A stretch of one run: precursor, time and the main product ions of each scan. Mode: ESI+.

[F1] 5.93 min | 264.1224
• 78.0344 [3]
• 82.8860 [3]
• 90.9762 [4]
• 113.0594 [3]
• 128.9530 [5]
• 154.9951 [14]
• 157.0110 [5]
• 173.0060 [100]
• 174.9859 [5]
• 175.0016 [14]
• 222.9600 [26]
• 223.0943 [11]
• 241.1051 [90]
• 242.1073 [12]
• 246.1103 [5]
• 264.1210 [46]

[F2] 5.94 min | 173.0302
• 97.0077 [3]
• 99.0033 [11]
• 122.0193 [62]
• 132.0036 [22]
• 150.0143 [100]
• 151.0180 [4]
• 173.0302 [3]

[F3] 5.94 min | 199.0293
• 78.9972 [4]
• 88.9685 [3]
• 97.0077 [16]
• 106.9920 [50]
• 125.0026 [100]
• 128.9507 [16]
• 135.9454 [6]
• 146.9613 [11]
• 148.0184 [2]
• 153.9561 [4]
• 158.0030 [50]
• 158.9612 [6]
• 159.0065 [3]
• 176.0135 [29]
• 176.9824 [7]

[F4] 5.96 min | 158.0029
• 78.9972 [9]
• 97.0077 [42]
• 106.9920 [43]
• 125.0025 [100]
• 128.9507 [4]
• 146.9613 [3]
• 148.0185 [3]

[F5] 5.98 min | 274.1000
• 84.9598 [24]
• 154.9956 [3]
• 166.9954 [64]
• 167.9953 [3]
• 168.9745 [8]
• 168.9907 [3]
• 173.0057 [17]
• 182.9901 [68]
• 208.9562 [5]
• 210.9507 [100]
• 211.0185 [3]
• 228.9613 [44]
• 229.0288 [9]
• 232.9276 [12]
• 246.9437 [17]
• 250.9385 [8]
• 251.0894 [46]
• 252.0913 [9]

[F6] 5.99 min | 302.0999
• 84.9596 [5]
• 90.9767 [16]
• 176.9792 [4]
• 182.9901 [74]
• 183.0575 [5]
• 184.9561 [5]
• 194.9407 [34]
• 194.9898 [66]
• 195.9898 [6]
• 212.9517 [9]
• 217.9565 [16]
• 220.9355 [6]
• 237.9077 [18]
• 238.9445 [9]
• 261.1844 [19]
• 274.9387 [22]
• 279.0836 [100]
• 280.0865 [22]

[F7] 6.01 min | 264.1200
• 128.9536 [3]
• 150.0821 [2]
• 154.9953 [12]
• 155.9126 [2]
• 157.0109 [3]
• 173.0058 [100]
• 174.0051 [5]
• 178.9716 [4]
• 197.8956 [3]
• 222.9613 [25]
• 223.0953 [9]
• 241.0837 [3]
• 241.1048 [71]
• 242.1069 [10]
• 246.1096 [5]
• 264.1218 [36]

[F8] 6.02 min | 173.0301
• 97.0077 [2]
• 99.0033 [10]
• 104.0087 [2]
• 122.0193 [59]
• 132.0036 [21]
• 150.0143 [100]
• 151.0179 [5]
• 173.0303 [3]

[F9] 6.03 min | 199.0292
• 78.9972 [5]
• 88.9685 [3]
• 97.0077 [16]
• 106.9920 [52]
• 125.0026 [100]
• 128.9507 [17]
• 135.9454 [6]
• 146.9613 [11]
• 148.0185 [3]
• 153.9561 [4]
• 158.0030 [51]
• 158.9612 [6]
• 159.0066 [3]
• 176.0135 [29]
• 176.9825 [6]

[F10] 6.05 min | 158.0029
• 78.9973 [10]
• 97.0077 [41]
• 106.9920 [45]
• 125.0025 [100]
• 128.9507 [4]
• 146.9613 [3]
• 148.0185 [3]

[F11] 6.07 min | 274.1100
• 84.9599 [28]
• 166.9954 [90]
• 168.9746 [11]
• 173.0060 [25]
• 176.9386 [3]
• 182.9903 [88]
• 183.9914 [7]
• 192.9402 [8]
• 208.9556 [8]
• 210.9509 [100]
• 226.9665 [3]
• 228.9613 [53]
• 229.0288 [9]
• 232.9290 [17]
• 246.9449 [12]
• 250.9393 [11]
• 251.0892 [72]
• 252.0919 [12]

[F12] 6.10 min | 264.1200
• 128.9536 [3]
• 154.9954 [20]
• 173.0059 [95]
• 174.0065 [4]
• 175.0021 [5]
• 187.0749 [3]
• 198.0010 [3]
• 211.9828 [3]
• 222.9609 [28]
• 223.0942 [10]
• 241.1049 [100]
• 242.1079 [14]
• 245.2040 [3]
• 246.1105 [11]
• 264.1205 [42]

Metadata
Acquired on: Q Exactive
Method: positive mode
Run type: blank
Dataset: Marine DOM Hawaii K-Bay Survey
MassIVE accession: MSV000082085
